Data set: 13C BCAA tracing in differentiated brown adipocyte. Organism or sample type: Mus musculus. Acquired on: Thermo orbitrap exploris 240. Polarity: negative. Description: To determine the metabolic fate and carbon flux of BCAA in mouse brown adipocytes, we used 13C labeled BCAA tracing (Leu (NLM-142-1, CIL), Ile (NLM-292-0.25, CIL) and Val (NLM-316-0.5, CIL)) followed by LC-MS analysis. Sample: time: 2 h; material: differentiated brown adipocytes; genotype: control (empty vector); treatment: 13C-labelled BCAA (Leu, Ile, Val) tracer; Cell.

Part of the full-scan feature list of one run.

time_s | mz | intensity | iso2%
130 | 127.0151 | 8.2e4 | -
130 | 103.0312 | 7.9e4 | -
131 | 227.2018 | 3.6e5 | -
131 | 122.9778 | 2.2e5 | -
131 | 238.0933 | 1.7e5 | -
131 | 434.8613 | 1.6e5 | -
131 | 308.1354 | 1.6e5 | -
131 | 133.0507 | 8.8e4 | -
131 | 213.0770 | 8.2e4 | -
131 | 185.1547 | 7.7e4 | -
131 | 259.0438 | 7.1e4 | -
132 | 156.9908 | 4.0e5 | -
132 | 157.1234 | 3.6e5 | -
132 | 314.9848 | 2.3e5 | -
132 | 214.0490 | 1.5e5 | -
132 | 338.9638 | 1.1e5 | -
132 | 169.0274 | 8.0e4 | -
133 | 202.0835 | 4.9e5 | -
133 | 163.0401 | 3.6e5 | -
133 | 327.1299 | 1.9e5 | -
133 | 145.0871 | 1.5e5 | -
133 | 195.0140 | 1.2e5 | -
133 | 173.0819 | 9.4e4 | -
133 | 244.1378 | 9.3e4 | -
133 | 163.0613 | 8.9e4 | -
133 | 96.0091 | 8.9e4 | -
133 | 180.0302 | 8.7e4 | -
133 | 316.9823 | 7.4e4 | -
134 | 116.9725 | 2.7e5 | -
134 | 228.0282 | 2.7e5 | -
134 | 309.0707 | 1.0e5 | -
134 | 199.0379 | 7.1e4 | -
134 | 261.0382 | 1.5e5 | -
134 | 142.0203 | 1.5e5 | -
134 | 118.9696 | 9.3e4 | -
134 | 303.1033 | 7.4e4 | -
135 | 253.0001 | 5.3e5 | -
135 | 171.9966 | 3.1e5 | -
135 | 96.9600 | 1.7e5 | -
135 | 357.0824 | 7.6e4 | -
135 | 282.0865 | 7.4e4 | -
135 | 184.9380 | 7.3e4 | -
136 | 306.1309 | 4.0e5 | -
136 | 295.1036 | 2.7e5 | -
136 | 99.0087 | 2.6e5 | -
136 | 228.9556 | 2.3e5 | -
136 | 364.9827 | 1.6e5 | -
136 | 83.0251 | 8.2e4 | -
137 | 255.9746 | 6.7e5 | -
137 | 271.9486 | 1.2e5 | -
137 | 251.0060 | 7.2e4 | -
138 | 265.0413 | 3.2e5 | -
138 | 340.9517 | 1.2e5 | -
138 | 198.9804 | 9.7e4 | -
138 | 230.9525 | 7.8e4 | -
139 | 191.0133 | 5.3e5 | -
139 | 113.9914 | 2.1e5 | -
139 | 326.1540 | 8.7e4 | -
139 | 99.0087 | 2.3e5 | -
140 | 263.0442 | 9.9e5 | -
140 | 287.0887 | 9.2e5 | -
140 | 235.0824 | 4.1e5 | -
140 | 271.0592 | 2.1e5 | -
140 | 298.0782 | 2.0e5 | -
140 | 301.1063 | 1.9e5 | -
140 | 245.1144 | 1.2e5 | -
141 | 290.0632 | 1.0e6 | -
141 | 163.0401 | 2.9e5 | -
141 | 328.1253 | 2.1e5 | -
141 | 349.1037 | 1.4e5 | -
141 | 212.0412 | 1.2e5 | -
141 | 273.0562 | 7.0e4 | -
142 | 101.0244 | 5.9e5 | -
142 | 185.0223 | 3.0e5 | -
142 | 87.0451 | 1.9e5 | -
142 | 231.0988 | 7.5e4 | -
143 | 325.1507 | 4.9e5 | -
143 | 299.0775 | 4.6e5 | -
143 | 143.9915 | 2.8e5 | -
143 | 178.9881 | 1.1e5 | -
143 | 187.0193 | 1.1e5 | -
144 | 316.0358 | 7.1e4 | -
144 | 217.0175 | 7.1e4 | -
144 | 151.0580 | 8.3e4 | -
144 | 205.0829 | 8.0e4 | -
145 | 219.9897 | 2.9e5 | -
146 | 113.9914 | 2.6e5 | -
146 | 206.0072 | 1.6e5 | -
146 | 143.0714 | 7.4e4 | -
147 | 203.0326 | 7.0e5 | -
147 | 179.9890 | 5.2e5 | -
147 | 219.0065 | 8.0e4 | -
148 | 94.9808 | 5.3e5 | -
148 | 255.0472 | 2.9e5 | -
148 | 211.0282 | 1.9e5 | -
148 | 167.9972 | 9.6e4 | -
148 | 268.0788 | 8.5e4 | -
148 | 351.2205 | 7.2e4 | -
149 | 99.0087 | 1.6e5 | -
149 | 193.0718 | 1.2e5 | -
149 | 134.0459 | 1.2e5 | -
149 | 121.0310 | 1.0e5 | -
149 | 97.0407 | 9.6e4 | -
150 | 179.0350 | 1.1e6 | -
150 | 253.0930 | 2.0e5 | -
150 | 181.0004 | 8.3e4 | -
151 | 225.0980 | 2.1e5 | -
151 | 114.9948 | 1.5e5 | -
151 | 181.0176 | 1.1e5 | -
153 | 401.2404 | 2.2e5 | -
153 | 90.0171 | 9.9e4 | -
153 | 242.1763 | 5.1e5 | -
153 | 165.0193 | 5.1e5 | -
153 | 135.0664 | 9.2e4 | -
153 | 359.0775 | 7.1e4 | -
154 | 179.0351 | 1.1e6 | -
154 | 202.0717 | 5.4e5 | -
154 | 182.9887 | 1.7e5 | -
154 | 80.9652 | 1.3e5 | -
154 | 161.9136 | 1.2e5 | -
154 | 323.9160 | 7.2e4 | -
155 | 202.0704 | 3.7e5 | -
155 | 280.0676 | 2.9e5 | -
155 | 278.0519 | 9.9e4 | -
155 | 214.9790 | 7.7e4 | -
156 | 179.9890 | 5.2e5 | -
156 | 231.9436 | 2.2e5 | -
156 | 207.9535 | 1.9e5 | -
156 | 86.0248 | 1.7e5 | -
156 | 392.9190 | 9.6e4 | -
156 | 201.9063 | 7.8e4 | -
156 | 202.9773 | 7.1e4 | -
157 | 212.9808 | 6.1e5 | -
157 | 164.0214 | 4.1e5 | -
157 | 307.9421 | 2.8e5 | -
157 | 182.9966 | 1.8e5 | -
157 | 384.0982 | 1.5e5 | -
157 | 270.0885 | 1.3e5 | -
157 | 124.9841 | 1.2e5 | -
157 | 289.0332 | 1.1e5 | -
157 | 283.0422 | 8.4e4 | -
157 | 338.0416 | 7.9e4 | -
157 | 408.8930 | 7.6e4 | -
158 | 307.0050 | 7.0e5 | -
158 | 122.0329 | 2.4e5 | -
158 | 281.9845 | 2.3e5 | -
158 | 417.0027 | 2.0e5 | -
158 | 322.9790 | 1.6e5 | -
158 | 244.8973 | 7.5e4 | -
158 | 736.0068 | 7.5e4 | -
159 | 180.0336 | 8.3e5 | -
159 | 509.2888 | 4.9e5 | -
159 | 223.0824 | 4.3e5 | -
159 | 279.0294 | 3.5e5 | -
159 | 498.2896 | 2.9e5 | -
159 | 163.0401 | 2.8e5 | -
159 | 231.0276 | 2.5e5 | -
159 | 187.9605 | 1.3e5 | -
159 | 316.9212 | 1.2e5 | -
159 | 197.9424 | 8.7e4 | -
159 | 356.1711 | 8.0e4 | -
160 | 222.9643 | 1.1e6 | -
160 | 131.0714 | 4.8e5 | -
160 | 113.9914 | 2.6e5 | -
160 | 195.9454 | 2.5e5 | -
160 | 285.0105 | 1.7e5 | -
160 | 357.9823 | 1.5e5 | -
160 | 263.9588 | 1.2e5 | -
160 | 323.1980 | 8.1e4 | -
160 | 364.9630 | 8.1e4 | -
160 | 339.1293 | 7.8e4 | -
160 | 202.0727 | 5.8e5 | -
160 | 298.9627 | 3.1e5 | -
160 | 280.9231 | 9.8e4 | -
160 | 275.0458 | 9.0e4 | -
160 | 416.0218 | 7.6e4 | -
160 | 173.0400 | 7.2e4 | -
161 | 247.9848 | 8.4e5 | 5
161 | 202.0850 | 7.2e5 | -
161 | 171.0430 | 2.1e5 | -
161 | 238.9383 | 1.7e5 | -
161 | 162.9399 | 1.7e5 | -
161 | 202.0924 | 1.2e5 | -
161 | 202.0637 | 1.0e5 | -
161 | 201.0708 | 9.4e4 | -
161 | 391.9820 | 8.3e4 | -
161 | 253.0402 | 7.6e4 | -
162 | 195.0875 | 1.0e6 | -
162 | 137.0916 | 3.2e5 | -
162 | 203.0876 | 1.7e5 | -
162 | 166.0146 | 1.6e5 | -
162 | 86.9991 | 1.1e5 | -
162 | 86.9880 | 8.7e4 | -
163 | 116.9286 | 6.7e5 | -
163 | 144.9674 | 4.3e5 | -
163 | 79.9573 | 2.4e5 | -
163 | 267.0723 | 1.6e5 | -
163 | 204.9466 | 8.5e4 | -
163 | 250.0570 | 8.0e4 | -
163 | 86.9963 | 7.3e4 | -
